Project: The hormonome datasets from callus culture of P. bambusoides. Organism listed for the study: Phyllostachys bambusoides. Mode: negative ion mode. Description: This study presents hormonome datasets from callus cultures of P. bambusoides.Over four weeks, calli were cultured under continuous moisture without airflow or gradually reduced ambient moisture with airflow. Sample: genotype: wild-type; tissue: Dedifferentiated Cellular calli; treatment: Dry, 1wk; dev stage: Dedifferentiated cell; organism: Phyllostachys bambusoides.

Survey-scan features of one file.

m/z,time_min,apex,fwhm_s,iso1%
333.120,17.55,3.7e3,41,-
331.104,17.56,5.1e3,59,-
333.229,17.57,2.0e3,11,-
331.192,17.59,5.9e3,7,-
333.192,17.60,1.2e4,12,-
333.208,17.67,1.7e3,5,-
333.099,17.67,1.5e3,4,-
331.260,17.68,7.8e3,7,-
331.219,17.68,7.6e3,6,-
331.256,17.68,6.2e3,5,-
331.223,17.68,5.2e3,4,-
331.266,17.70,3.1e3,3,-
331.167,17.71,2.6e3,7,-
333.147,17.75,1.8e3,3,-
333.229,17.77,1.8e3,8,-
331.203,17.79,1.7e3,6,-
333.031,17.83,2.6e3,6,-
331.192,17.84,1.7e3,3,-
330.984,17.85,2.3e3,6,-
331.177,17.89,6.7e4,10,-
331.070,17.92,3.7e3,4,-
330.984,17.99,2.3e3,5,-
333.168,18.00,2.0e6,8,-
331.192,18.00,3.0e3,8,-
331.095,18.00,2.4e3,10,-
333.207,18.03,3.0e3,7,-
331.156,18.04,1.2e4,15,-
331.249,18.18,2.3e4,8,-
331.167,18.21,1.7e3,6,-
333.229,18.21,2.6e3,4,-
331.192,18.22,1.6e3,3,-
333.183,18.22,1.7e3,8,-
331.118,18.26,6.2e3,14,-
333.156,18.27,5.1e3,23,-
331.177,18.27,4.2e4,11,-
333.075,18.28,3.2e3,10,-
333.147,18.30,1.6e3,11,-
333.208,18.32,2.2e3,5,-
330.984,18.36,2.9e3,14,-
333.229,18.38,4.4e3,16,-
331.204,18.39,1.7e3,17,-
333.147,18.39,1.4e3,2,-
333.182,18.46,1.2e3,2,-
322.070,18.55,3.7e3,5,-
328.149,18.55,1.4e3,3,-
328.140,18.58,1.6e3,6,-
328.185,18.62,7.1e3,60,-
322.166,18.66,3.2e3,26,-
328.177,18.67,4.3e3,12,-
322.175,18.76,5.2e3,18,-
328.139,18.80,9.0e3,9,-
322.137,18.80,1.2e3,3,-
328.222,18.85,5.3e5,13,-
328.177,18.98,1.4e3,10,-
328.149,19.09,3.6e3,11,-
328.249,19.10,2.3e3,5,-
328.177,19.12,2.0e3,8,-
322.130,19.13,2.8e3,5,-
328.249,19.17,1.3e3,3,-
322.094,19.22,1.9e3,8,-
328.120,19.24,2.2e3,4,-
328.139,19.28,3.9e3,10,-
328.177,19.40,2.2e3,13,-
322.130,19.46,3.3e3,12,-
322.175,19.48,8.6e3,21,-
328.223,19.54,4.2e6,8,-
322.166,19.55,3.0e3,34,-
328.207,19.56,2.1e4,4,-
328.185,19.57,9.1e3,3,-
322.203,19.60,1.5e4,10,-
322.130,19.66,1.5e3,3,-
328.168,19.67,1.5e3,3,-
328.178,19.69,2.2e3,3,-
322.166,19.74,1.8e3,11,-
328.140,19.74,1.9e3,7,-
328.149,19.75,1.1e3,2,-
328.177,19.78,2.0e3,4,-
328.177,19.84,1.6e3,4,-
322.167,19.90,1.5e3,3,-
322.130,19.91,1.5e3,2,-
322.212,19.94,3.5e3,9,-
328.120,19.96,1.7e3,2,-
322.167,20.02,1.6e3,3,-
322.136,20.05,2.0e4,9,-
328.149,20.06,2.4e3,11,-
328.177,20.11,2.1e3,8,-
328.140,20.12,3.2e3,15,-
322.166,20.16,1.5e3,3,-
328.177,20.21,1.6e3,9,-
322.166,20.30,1.7e3,8,-
322.213,20.34,1.5e3,2,-
328.177,20.38,1.5e3,5,-
